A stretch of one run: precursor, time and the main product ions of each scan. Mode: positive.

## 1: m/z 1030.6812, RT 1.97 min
1030.6840 (1.000)
1020.7211 (0.012)
1020.6892 (0.014)
1019.7087 (0.182)
533.3378 (0.017)
532.3442 (0.017)
524.3666 (0.015)
511.3483 (0.013)
510.3565 (0.060)
104.1092 (0.010)

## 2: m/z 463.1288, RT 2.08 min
446.1217 (0.479)
445.1143 (0.160)
430.0878 (0.261)
371.0978 (0.178)
355.0729 (0.301)
342.0191 (0.396)
297.0838 (0.275)
281.0508 (1.000)
223.0629 (0.564)
207.0335 (0.417)

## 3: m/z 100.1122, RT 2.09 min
100.1137 (0.838)
83.0868 (0.661)
55.0573 (1.000)
53.0407 (0.026)

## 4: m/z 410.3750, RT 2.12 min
410.3701 (1.000)
393.3580 (0.027)
393.2993 (0.090)
393.2551 (0.045)
333.2645 (0.174)
305.9685 (0.048)
201.9886 (0.019)
88.1140 (0.064)
59.0909 (0.031)
59.0633 (0.397)

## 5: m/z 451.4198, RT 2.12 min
391.2376 (0.061)
352.3194 (1.000)
335.2993 (0.142)
100.1123 (0.207)
100.1050 (0.047)

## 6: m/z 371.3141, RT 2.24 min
355.0720 (1.000)
354.3497 (0.165)
336.3027 (0.214)
267.0017 (0.210)
259.1958 (0.160)
241.1755 (0.218)
199.1388 (0.206)
147.0660 (0.382)
129.0518 (0.570)
59.0635 (0.296)

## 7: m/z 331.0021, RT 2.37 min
331.0007 (0.816)
314.1423 (0.286)
252.9949 (0.525)
206.0887 (0.186)
176.9861 (0.602)
174.9922 (0.237)
150.0292 (0.185)
149.0237 (0.294)
98.9841 (1.000)
91.0558 (0.240)

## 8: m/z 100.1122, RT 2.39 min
100.1140 (0.890)
83.0882 (0.809)
59.0506 (0.025)
58.0670 (0.037)
55.0576 (1.000)
53.0414 (0.059)

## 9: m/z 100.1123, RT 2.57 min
100.1141 (0.745)
83.0873 (0.852)
58.0697 (0.052)
55.0575 (1.000)
53.0488 (0.031)

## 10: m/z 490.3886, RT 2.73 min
490.3840 (1.000)
473.1511 (0.156)
455.3568 (0.132)
430.2483 (0.135)
407.1774 (0.098)
370.2338 (0.138)
369.2294 (0.094)
310.2182 (0.177)
309.2125 (0.137)
100.1127 (0.592)

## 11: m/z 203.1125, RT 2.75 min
203.1159 (0.165)
161.9673 (0.245)
143.0556 (1.000)
143.0215 (0.329)
128.9572 (0.225)
102.0938 (0.250)
101.9547 (0.144)
101.0132 (0.155)
101.0074 (0.376)
82.9980 (0.877)

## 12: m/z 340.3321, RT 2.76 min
340.3364 (0.414)
323.2141 (0.136)
298.1771 (0.168)
282.2760 (0.145)
254.1458 (0.104)
213.1190 (0.138)
131.0751 (0.087)
102.1388 (0.077)
102.0944 (0.066)
59.0631 (1.000)

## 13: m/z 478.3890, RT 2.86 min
478.3837 (0.938)
355.0646 (0.023)
88.1138 (1.000)

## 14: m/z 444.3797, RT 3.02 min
444.3783 (1.000)
427.3698 (0.106)
427.3053 (0.244)
427.2886 (0.111)
402.1986 (0.039)
384.2592 (0.076)
315.1809 (0.091)
310.2169 (0.172)
133.0853 (0.037)
59.0627 (0.384)

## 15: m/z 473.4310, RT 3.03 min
473.4282 (1.000)
413.2650 (0.095)
88.1127 (0.971)
88.0812 (0.044)

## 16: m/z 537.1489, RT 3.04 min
520.1263 (0.154)
504.1013 (0.353)
477.1714 (0.147)
371.1001 (0.914)
355.0697 (1.000)
354.8436 (0.127)
282.0591 (0.113)
281.0502 (0.654)
268.8507 (0.110)
267.0025 (0.248)

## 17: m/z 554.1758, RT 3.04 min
554.1739 (0.224)
537.1484 (0.096)
519.1376 (0.048)
371.1016 (1.000)
355.0698 (0.665)
297.0815 (0.048)
281.0509 (0.219)
266.9980 (0.201)
223.0629 (0.260)
207.0319 (0.109)

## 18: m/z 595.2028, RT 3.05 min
595.1958 (1.000)
474.8911 (0.080)
472.9430 (0.026)
414.9537 (0.074)
59.0628 (0.384)

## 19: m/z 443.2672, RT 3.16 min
443.2667 (0.768)
383.2437 (0.121)
339.0014 (0.026)
309.2099 (1.000)

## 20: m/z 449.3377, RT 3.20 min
389.2779 (0.047)
389.2608 (0.191)
367.2798 (1.000)
315.2304 (0.080)
104.9937 (0.070)
59.0629 (0.054)

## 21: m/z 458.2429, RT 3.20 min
458.2435 (1.000)
440.2452 (0.045)
440.2291 (0.238)
416.2385 (0.038)
398.2233 (0.090)
327.2873 (0.283)
324.1838 (0.634)
205.9993 (0.241)
157.9769 (0.063)
113.9510 (0.038)

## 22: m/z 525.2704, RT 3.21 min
525.2671 (0.329)
465.2497 (1.000)
451.2183 (0.020)
405.2177 (0.020)
391.2120 (0.180)
367.2793 (0.033)
212.9958 (0.028)
180.9825 (0.020)

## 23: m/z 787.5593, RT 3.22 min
787.5599 (0.983)
727.5387 (0.380)
695.5108 (0.025)
653.5010 (0.103)
635.4874 (0.087)
443.2668 (1.000)
401.2587 (0.045)
383.2464 (0.091)
309.2102 (0.263)

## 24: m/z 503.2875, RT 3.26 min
503.2872 (0.021)
443.2677 (1.000)
383.2456 (0.101)
323.2241 (0.032)
309.2101 (0.716)

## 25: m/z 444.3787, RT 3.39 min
427.3818 (0.313)
427.3044 (1.000)
384.0095 (0.158)
315.1838 (0.967)
217.9630 (0.223)
185.1147 (0.439)
139.1127 (0.095)
121.0624 (0.155)
88.1096 (0.104)
59.0637 (0.356)

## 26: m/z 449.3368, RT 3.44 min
449.3372 (1.000)
389.2623 (0.021)
59.0630 (0.692)

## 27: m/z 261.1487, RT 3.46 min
201.0956 (0.205)
200.9655 (0.151)
160.0378 (0.230)
159.9979 (0.230)
159.0350 (0.403)
141.0438 (0.126)
141.0083 (0.206)
140.0028 (0.139)
99.9791 (0.282)
98.9754 (1.000)

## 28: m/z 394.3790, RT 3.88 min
394.3755 (0.690)
377.3253 (0.283)
169.0396 (0.178)
168.0379 (0.163)
167.0318 (0.159)
152.0303 (0.282)
151.0275 (0.920)
150.0262 (0.774)
149.0243 (0.683)
59.0633 (1.000)

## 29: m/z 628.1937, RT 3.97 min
628.1902 (0.746)
445.1191 (0.276)
429.0892 (0.155)
371.1009 (1.000)
355.0693 (0.921)
341.0177 (0.172)
281.0505 (0.193)
266.9985 (0.206)
223.0630 (0.232)
207.0315 (0.077)

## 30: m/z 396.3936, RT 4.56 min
396.3969 (0.691)
338.3461 (0.311)
321.3189 (0.036)
121.0984 (0.022)
102.1291 (0.020)
59.0634 (1.000)

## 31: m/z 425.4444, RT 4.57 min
425.4453 (0.475)
324.3201 (0.059)
88.1126 (1.000)
88.0775 (0.082)

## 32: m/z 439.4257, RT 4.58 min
439.4285 (0.939)
398.2897 (0.145)
376.2903 (0.390)
374.2809 (0.117)
338.3409 (0.470)
102.1294 (0.648)
102.0916 (1.000)
101.1154 (0.166)
100.1136 (0.121)
60.0496 (0.108)

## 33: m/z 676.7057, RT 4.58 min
339.3441 (0.998)
338.3415 (1.000)
322.3167 (0.095)
321.3171 (0.106)
304.3081 (0.048)
303.3039 (0.043)

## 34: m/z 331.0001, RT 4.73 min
331.0050 (0.390)
314.1451 (1.000)
252.9995 (0.385)
206.0904 (0.417)
176.9907 (0.304)
150.0246 (0.203)
149.0263 (0.334)
98.9852 (0.792)
91.0552 (0.396)
65.0466 (0.151)

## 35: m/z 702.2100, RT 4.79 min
702.2101 (1.000)
667.1761 (0.124)
445.1199 (0.380)
429.0872 (0.412)
371.1006 (0.524)
355.0686 (0.611)
341.0177 (0.284)
281.0507 (0.183)
266.9977 (0.117)
223.0629 (0.126)

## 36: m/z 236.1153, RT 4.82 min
219.1597 (0.045)
219.0522 (0.079)
201.0848 (0.038)
180.1439 (0.041)
180.1117 (0.098)
179.1092 (0.072)
159.0652 (1.000)
152.0888 (0.076)
113.0615 (0.057)
98.9763 (0.053)

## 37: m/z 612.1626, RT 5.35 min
612.1632 (0.533)
595.1341 (0.198)
373.0793 (0.057)
355.0694 (0.634)
299.0614 (0.066)
297.0819 (0.501)
281.0494 (1.000)
266.9987 (0.054)
223.0632 (0.201)
207.0318 (0.120)

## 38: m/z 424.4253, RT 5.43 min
424.4295 (1.000)
407.3305 (0.123)
389.3815 (0.052)
366.3738 (0.050)
329.1944 (0.071)
308.2544 (0.096)
239.1493 (0.461)
133.0891 (0.080)
115.0690 (0.037)
59.0634 (0.895)

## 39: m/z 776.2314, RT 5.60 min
776.2289 (1.000)
741.1930 (0.159)
503.1054 (0.141)
445.1193 (0.227)
429.0864 (0.216)
371.1003 (0.398)
355.0687 (0.389)
341.0164 (0.168)
281.0499 (0.179)
266.9987 (0.072)

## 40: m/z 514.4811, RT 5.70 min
514.4787 (0.999)
413.2628 (0.384)
88.1132 (1.000)

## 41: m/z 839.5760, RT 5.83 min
839.5720 (0.163)
822.5463 (0.116)
579.5316 (1.000)

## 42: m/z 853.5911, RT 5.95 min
853.5881 (0.150)
836.5621 (0.128)
579.5323 (1.000)

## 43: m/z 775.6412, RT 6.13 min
775.6425 (0.150)
717.5890 (1.000)
184.0730 (0.221)

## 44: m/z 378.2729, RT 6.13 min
378.2737 (1.000)
369.2745 (0.335)
264.2982 (0.043)
264.2839 (0.057)
264.2669 (0.177)
257.9676 (0.106)
256.9726 (0.099)
222.0205 (0.096)
162.9446 (0.254)
136.9316 (0.041)

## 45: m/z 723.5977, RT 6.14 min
723.5944 (1.000)
664.5748 (0.009)
664.5217 (0.313)
540.5288 (0.142)
534.5248 (0.028)
516.5315 (0.010)
510.5203 (0.018)

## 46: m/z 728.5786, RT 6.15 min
728.5737 (0.495)
718.5996 (0.154)
717.5874 (1.000)
699.0489 (0.028)
699.0201 (0.034)
680.5010 (0.395)
556.5021 (0.217)
516.5090 (0.047)
461.8093 (0.022)
184.0727 (0.248)

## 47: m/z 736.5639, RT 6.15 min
736.5605 (1.000)
707.0267 (0.056)
696.4605 (0.032)
666.4337 (0.015)
534.5214 (0.095)
517.5215 (0.011)
516.5142 (0.077)
469.8127 (0.020)
294.2813 (0.024)
264.2679 (0.011)

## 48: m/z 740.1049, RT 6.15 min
681.4999 (1.000)
681.4511 (0.039)
680.5009 (0.691)
557.5089 (0.531)
556.5078 (0.524)
146.9825 (0.029)

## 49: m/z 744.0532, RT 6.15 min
744.0479 (1.000)
714.5471 (0.042)
714.5139 (0.031)
681.4503 (0.022)
534.5272 (0.135)
516.5093 (0.095)
477.2985 (0.050)
477.2898 (0.029)
294.2820 (0.039)
184.0688 (0.035)

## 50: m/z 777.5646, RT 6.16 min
777.5619 (0.340)
747.5507 (0.099)
739.5683 (0.224)
719.5908 (1.000)
718.6147 (0.070)
718.5765 (0.081)
680.4944 (0.125)
556.5053 (0.071)
185.0736 (0.053)
184.0733 (0.185)

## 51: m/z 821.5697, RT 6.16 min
821.5728 (0.841)
818.5084 (0.048)
739.5694 (1.000)
680.5022 (0.251)
556.5180 (0.065)
556.4995 (0.108)

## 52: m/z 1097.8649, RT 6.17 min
1097.8594 (0.480)
740.5710 (0.112)
739.5676 (1.000)
680.4942 (0.163)
556.5074 (0.069)

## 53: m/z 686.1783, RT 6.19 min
686.1834 (1.000)
429.0882 (0.160)
371.1015 (0.435)
355.0701 (0.788)
341.0187 (0.063)
297.0829 (0.115)
281.0511 (0.324)
266.9986 (0.083)
223.0642 (0.127)
207.0312 (0.065)

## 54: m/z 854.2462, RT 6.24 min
854.2501 (1.000)
819.2111 (0.127)
447.1206 (0.057)
431.0849 (0.055)
373.0987 (0.089)
371.1022 (0.050)
358.0685 (0.049)
357.0688 (0.122)
356.0709 (0.065)
355.0695 (0.072)

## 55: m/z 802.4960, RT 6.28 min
802.4946 (1.000)
715.4571 (0.250)
668.1483 (0.011)
617.4849 (0.006)
580.5446 (0.005)
579.5332 (0.040)
532.2333 (0.116)
445.2025 (0.087)
223.9722 (0.059)

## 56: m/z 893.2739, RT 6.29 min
893.2691 (1.000)
830.5062 (0.035)
830.4631 (0.109)
743.4464 (0.163)
59.0722 (0.009)
59.0618 (0.068)

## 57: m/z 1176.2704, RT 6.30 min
1176.2792 (0.805)
1121.6827 (0.061)
813.4358 (0.079)
786.5219 (1.000)
764.5460 (0.057)
764.5259 (0.035)
699.4901 (0.081)
579.5511 (0.101)
579.5276 (0.090)
207.9985 (0.062)

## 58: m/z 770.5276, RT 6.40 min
753.5546 (0.101)
581.5408 (1.000)
580.5372 (0.201)
579.5331 (0.155)

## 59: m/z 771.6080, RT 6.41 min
754.5571 (0.150)
582.5416 (1.000)
581.5394 (0.267)
580.5358 (0.413)
579.5308 (0.037)

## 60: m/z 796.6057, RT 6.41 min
796.6050 (0.752)
580.5472 (0.028)
579.5332 (1.000)
327.2903 (0.032)

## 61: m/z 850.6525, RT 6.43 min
850.6516 (1.000)
790.4994 (0.517)
789.4957 (0.033)
734.4720 (0.019)
579.5364 (0.202)
100.1120 (0.033)

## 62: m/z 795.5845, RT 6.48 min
795.5828 (0.117)
778.5587 (0.157)
579.5342 (1.000)

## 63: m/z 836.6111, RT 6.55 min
836.6138 (1.000)
776.4949 (0.017)
776.4553 (0.067)
716.5011 (0.065)
716.4589 (0.138)
579.5329 (0.022)
579.5099 (0.036)
563.3904 (0.054)
102.1399 (0.009)
102.1275 (0.022)

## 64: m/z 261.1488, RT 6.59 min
201.0608 (0.198)
160.0358 (0.203)
159.0333 (0.170)
158.9952 (0.205)
141.0401 (0.221)
141.0063 (0.149)
140.9656 (0.199)
140.0000 (0.236)
99.9793 (0.297)
98.9758 (1.000)

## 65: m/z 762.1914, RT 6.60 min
762.2006 (1.000)
431.0727 (0.138)
373.0972 (0.123)
372.1029 (0.059)
371.0978 (0.069)
357.0697 (0.077)
357.0522 (0.058)
356.0744 (0.058)
185.0831 (0.087)
184.0733 (0.460)

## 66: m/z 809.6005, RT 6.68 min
809.5977 (0.111)
792.5745 (0.224)
579.5336 (1.000)

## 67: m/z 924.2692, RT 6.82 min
924.2698 (1.000)
889.2319 (0.138)
519.1389 (0.033)
503.1069 (0.033)
445.1193 (0.155)
429.0888 (0.211)
371.1008 (0.241)
355.0694 (0.270)
341.0155 (0.104)
281.0506 (0.062)

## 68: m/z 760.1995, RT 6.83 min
760.1995 (1.000)
445.1172 (0.090)
429.0886 (0.131)
371.1007 (0.590)
355.0690 (0.510)
341.0162 (0.070)
297.0828 (0.027)
281.0513 (0.116)
266.9991 (0.091)
223.0623 (0.065)

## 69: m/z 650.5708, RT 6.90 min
650.5696 (1.000)
590.8974 (0.029)
563.4357 (0.047)
563.4009 (0.265)
562.4127 (0.050)
546.8399 (0.028)
234.2284 (0.018)
118.1152 (0.023)
89.1145 (0.023)
88.1125 (0.292)

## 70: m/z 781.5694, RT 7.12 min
781.5744 (1.000)
741.4666 (0.032)
646.4503 (0.049)
580.5308 (0.014)
579.5357 (0.065)
511.3122 (0.018)
493.3499 (0.012)
492.3434 (0.240)
492.2779 (0.018)
433.2669 (0.014)

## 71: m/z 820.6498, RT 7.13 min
820.6512 (0.221)
762.5994 (1.000)
184.0724 (0.113)

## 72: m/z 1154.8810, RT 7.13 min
1154.8807 (1.000)
879.0914 (0.118)
785.5954 (0.364)
784.6121 (0.270)
784.5854 (0.224)
784.5662 (0.386)
764.6063 (0.303)
763.6071 (0.138)
762.6100 (0.331)
762.5914 (0.239)

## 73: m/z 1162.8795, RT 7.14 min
1162.8730 (1.000)
1127.0236 (0.020)
1104.0520 (0.020)
1028.2487 (0.016)
785.5908 (0.024)
611.5871 (0.342)
610.5828 (0.360)
552.5317 (0.034)
534.5236 (0.043)
492.3499 (0.025)

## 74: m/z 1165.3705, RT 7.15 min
1165.3754 (0.810)
1161.6716 (0.049)
785.6041 (0.049)
785.5728 (0.043)
784.5833 (1.000)
725.5029 (0.209)
614.4548 (0.029)
601.5504 (0.028)

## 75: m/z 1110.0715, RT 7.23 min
1110.0693 (1.000)
1106.7341 (0.018)
851.4417 (0.112)
742.5329 (0.680)
720.5471 (0.019)
601.5212 (0.035)
586.2139 (0.030)
579.5300 (0.289)
558.5414 (0.776)
557.5388 (0.037)

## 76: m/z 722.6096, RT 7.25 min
581.5408 (1.000)
580.5381 (0.147)
579.5334 (0.113)

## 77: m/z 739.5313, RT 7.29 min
739.5257 (1.000)
604.2328 (0.024)
586.2164 (0.143)
581.5399 (0.034)
580.5351 (0.044)
579.5341 (0.484)
568.2123 (0.022)
543.1800 (0.037)
445.2002 (0.031)
413.2694 (0.023)

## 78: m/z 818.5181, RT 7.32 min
818.5228 (0.367)
758.5001 (1.000)
715.4567 (0.137)
488.2433 (0.021)
445.2017 (0.053)
432.2188 (0.023)

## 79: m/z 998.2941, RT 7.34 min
998.2838 (1.000)
963.2549 (0.108)
519.1381 (0.021)
503.1045 (0.060)
445.1182 (0.111)
429.0871 (0.120)
371.1012 (0.152)
355.0698 (0.155)
341.0178 (0.055)
281.0518 (0.049)

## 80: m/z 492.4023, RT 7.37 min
492.4041 (0.511)
475.3070 (0.165)
419.2349 (0.106)
363.1752 (0.123)
307.1067 (0.063)
251.0476 (0.066)
149.0195 (0.042)
102.1291 (1.000)
100.1133 (0.040)
60.0832 (0.045)

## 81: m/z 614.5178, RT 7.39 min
614.5123 (1.000)
579.3842 (0.047)
563.3680 (0.040)
563.3459 (0.016)
295.0293 (0.019)
281.0134 (0.045)
266.9907 (0.014)
252.9818 (0.022)
100.1129 (0.245)
83.0887 (0.033)

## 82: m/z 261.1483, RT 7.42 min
201.0615 (0.141)
160.0372 (0.189)
159.0350 (0.265)
158.9992 (0.123)
141.0396 (0.185)
141.0040 (0.167)
140.9619 (0.116)
140.0033 (0.246)
99.9799 (0.225)
98.9766 (1.000)

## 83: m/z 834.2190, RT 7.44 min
834.2158 (1.000)
445.1180 (0.109)
429.0855 (0.105)
371.1002 (0.272)
355.0697 (0.248)
341.0163 (0.060)
297.0822 (0.026)
281.0499 (0.061)
266.9993 (0.043)
223.0616 (0.035)

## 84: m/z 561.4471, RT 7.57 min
505.3746 (0.199)
309.1635 (0.272)
291.1642 (0.075)
291.1526 (0.097)
263.1676 (0.077)
235.0894 (0.111)
221.1213 (0.183)
219.1700 (0.075)
207.1404 (0.123)
207.1005 (1.000)

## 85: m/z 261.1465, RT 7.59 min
201.0993 (0.171)
160.0348 (0.293)
159.0325 (0.247)
158.9956 (0.339)
141.0388 (0.412)
141.0049 (0.174)
140.9646 (0.227)
140.0018 (0.268)
99.9790 (0.182)
98.9768 (1.000)

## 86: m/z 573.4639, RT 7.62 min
573.4658 (1.000)
538.5115 (0.092)
538.4818 (0.218)
453.1905 (0.056)
453.1617 (0.063)
356.2798 (0.033)
355.2668 (0.044)
341.3070 (0.043)
300.2556 (0.084)
59.0633 (0.300)

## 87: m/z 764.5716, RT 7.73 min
764.5684 (1.000)
762.1680 (0.006)
762.1370 (0.009)
663.4512 (0.021)
607.3823 (0.006)
579.5350 (0.302)
340.2856 (0.006)
102.1283 (0.121)

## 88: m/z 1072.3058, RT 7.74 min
1072.3041 (1.000)
1037.2704 (0.114)
519.1397 (0.017)
503.1061 (0.046)
445.1201 (0.086)
429.0900 (0.096)
371.1004 (0.134)
355.0695 (0.148)
341.0170 (0.040)
281.0513 (0.042)

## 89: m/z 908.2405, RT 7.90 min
908.2341 (1.000)
519.1385 (0.026)
445.1200 (0.158)
429.0880 (0.115)
371.1009 (0.196)
355.0691 (0.193)
341.0183 (0.058)
297.0791 (0.021)
281.0502 (0.068)
266.9970 (0.025)

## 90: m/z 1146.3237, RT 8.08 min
1146.3221 (1.000)
1111.2770 (0.148)
519.1351 (0.019)
503.1062 (0.036)
445.1163 (0.093)
429.0872 (0.111)
371.1006 (0.117)
355.0683 (0.132)
341.0168 (0.039)
281.0502 (0.034)

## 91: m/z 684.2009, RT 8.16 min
684.2017 (1.000)
429.0884 (0.320)
400.9836 (0.026)
355.0696 (0.133)
341.0175 (0.217)
281.0512 (0.037)
266.9987 (0.029)
221.0842 (0.056)
207.0317 (0.033)
147.0653 (0.018)

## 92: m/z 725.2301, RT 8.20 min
725.2239 (1.000)
413.2664 (0.012)
335.1278 (0.081)
59.0631 (0.113)

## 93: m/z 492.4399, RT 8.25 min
492.4360 (1.000)
475.4158 (0.821)
475.2942 (0.111)
419.3521 (0.874)
363.1711 (0.097)
167.0696 (0.286)
163.1120 (0.120)
149.0598 (0.558)
107.0495 (0.372)
102.1281 (0.964)

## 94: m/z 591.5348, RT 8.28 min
531.5271 (0.428)
531.4579 (1.000)
475.4477 (0.540)
475.4091 (0.811)
419.3409 (0.465)
200.2323 (0.526)
149.0621 (0.467)
107.0520 (0.192)
60.0806 (0.336)
59.0650 (0.889)

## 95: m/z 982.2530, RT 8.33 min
982.2524 (1.000)
519.1398 (0.025)
445.1188 (0.120)
429.0888 (0.086)
371.1012 (0.177)
355.0698 (0.163)
341.0176 (0.054)
297.0816 (0.018)
281.0511 (0.048)
266.9994 (0.020)

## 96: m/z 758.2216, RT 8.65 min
758.2188 (1.000)
503.1051 (0.159)
429.0875 (0.110)
415.0353 (0.067)
355.0699 (0.060)
341.0165 (0.099)
281.0505 (0.193)
221.0829 (0.040)
207.0316 (0.019)
147.0652 (0.022)

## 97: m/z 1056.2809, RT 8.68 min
1056.2697 (1.000)
519.1331 (0.021)
503.1074 (0.013)
445.1189 (0.112)
429.0880 (0.079)
371.0995 (0.149)
355.0694 (0.125)
341.0178 (0.037)
281.0518 (0.022)
266.9996 (0.014)

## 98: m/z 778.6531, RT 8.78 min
778.6559 (0.863)
761.6222 (0.138)
743.6221 (1.000)
725.6112 (0.131)
701.5709 (0.038)
579.5334 (0.053)
473.3280 (0.326)
461.2957 (0.052)
221.0474 (0.198)
193.0175 (0.049)

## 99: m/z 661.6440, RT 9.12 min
661.6490 (0.135)
626.6119 (1.000)
360.3503 (0.057)
346.3369 (0.058)

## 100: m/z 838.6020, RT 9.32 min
838.6105 (0.501)
778.5828 (1.000)
773.5254 (0.026)
761.5034 (0.061)
680.6202 (0.032)
419.2440 (0.104)

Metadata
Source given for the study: Homo sapiens
Study: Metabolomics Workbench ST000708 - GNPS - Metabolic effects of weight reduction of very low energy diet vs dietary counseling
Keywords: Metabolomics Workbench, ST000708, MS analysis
